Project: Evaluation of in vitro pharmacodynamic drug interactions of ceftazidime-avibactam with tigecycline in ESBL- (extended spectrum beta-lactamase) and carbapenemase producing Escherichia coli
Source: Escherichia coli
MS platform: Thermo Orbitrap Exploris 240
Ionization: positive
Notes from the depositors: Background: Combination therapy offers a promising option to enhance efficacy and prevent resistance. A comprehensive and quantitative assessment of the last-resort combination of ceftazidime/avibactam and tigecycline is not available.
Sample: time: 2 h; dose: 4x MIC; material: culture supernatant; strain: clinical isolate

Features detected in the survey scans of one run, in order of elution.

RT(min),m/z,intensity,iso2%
0.02,86.0964,3.2e6,-
0.03,132.0653,8.2e5,-
0.04,86.0963,3.4e6,-
0.09,70.0650,2.3e6,-
0.09,72.0806,1.5e6,-
0.09,130.0497,6.8e5,-
0.10,150.0581,2.1e6,-
0.12,132.1017,5.1e6,-
0.15,132.0653,8.0e5,-
0.18,120.0654,1.3e6,-
0.20,60.0443,1.0e6,-
0.21,132.1018,4.8e6,-
0.23,76.0392,6.0e5,-
0.26,118.0861,2.3e6,-
0.26,72.0806,1.6e6,-
0.26,104.0705,8.3e5,-
0.27,86.0963,3.6e6,-
0.27,150.0581,2.1e6,-
0.30,86.0962,3.1e6,-
0.30,72.0806,1.4e6,-
0.32,76.0392,6.0e5,-
0.33,60.0443,9.6e5,-
0.43,118.0861,2.3e6,-
0.43,60.0443,1.1e6,-
0.43,76.0392,5.9e5,-
0.47,86.0963,3.5e6,-
0.52,70.0650,2.3e6,-
0.52,72.0807,1.5e6,-
0.53,90.0548,1.8e6,-
0.55,132.1018,5.0e6,-
0.63,76.0392,6.0e5,-
0.67,60.0443,1.1e6,-
0.69,628.1939,2.7e6,31
0.69,554.1753,1.6e6,27
0.69,708.5106,7.8e5,-
0.69,654.3310,6.0e5,-
0.70,702.2125,1.7e6,-
0.70,371.1010,1.7e6,13
0.70,777.2316,9.4e5,-
0.70,399.2504,9.3e5,-
0.70,804.6033,7.9e5,-
0.70,685.4346,7.8e5,-
0.70,704.2102,7.1e5,-
0.70,535.4000,7.0e5,-
0.70,422.3839,6.9e5,-
0.70,420.3318,6.4e5,-
0.70,744.5823,6.2e5,-
0.70,491.3738,6.1e5,-
0.70,788.6082,5.8e5,-
0.72,628.4986,6.8e6,9
0.72,347.3154,5.7e6,-
0.72,600.4676,5.6e6,7
0.72,364.3419,5.6e6,-
0.72,616.4630,5.5e6,7
0.72,702.4988,5.4e6,-
0.72,391.3417,5.2e6,-
0.72,482.3685,5.0e6,-
0.72,380.3369,4.8e6,-
0.72,672.5249,4.6e6,11
0.72,485.2894,4.4e6,10
0.72,644.4937,3.9e6,-
0.72,363.3103,3.7e6,-
0.72,502.3160,3.5e6,30
0.72,526.4308,3.4e6,-
0.72,482.4049,3.2e6,-
0.72,704.5150,3.2e6,-
0.72,746.5251,2.9e6,-
0.72,570.4570,2.9e6,-
0.72,438.3787,2.8e6,-
0.72,319.2840,2.7e6,-
0.72,716.5510,2.6e6,10
0.72,642.4779,2.6e6,-
0.72,598.4518,2.4e6,-
0.72,688.5199,2.3e6,-
0.72,614.4824,2.2e6,-
0.72,438.3423,2.1e6,-
0.72,554.4257,2.0e6,-
0.72,686.5040,1.9e6,-
0.72,336.3106,1.7e6,-
0.72,542.3895,1.6e6,-
0.72,658.5089,1.6e6,-
0.72,612.5038,1.6e6,-
0.72,568.4776,1.5e6,-
0.72,394.3525,1.5e6,-
0.72,760.5770,1.4e6,-
0.72,524.4515,1.4e6,-
0.72,554.4621,1.4e6,-
0.72,730.5301,1.4e6,-
0.72,435.3677,1.4e6,-
0.72,480.4256,1.3e6,-
0.72,732.5462,1.3e6,-
0.72,598.4882,1.2e6,-
0.72,510.4361,1.2e6,-
0.72,790.5512,1.2e6,-
0.72,792.5648,1.2e6,-
0.72,510.3998,1.2e6,-
0.72,656.5302,1.1e6,-
0.72,466.4100,1.1e6,-
0.72,702.5340,1.1e6,-
0.72,457.3496,9.7e5,-
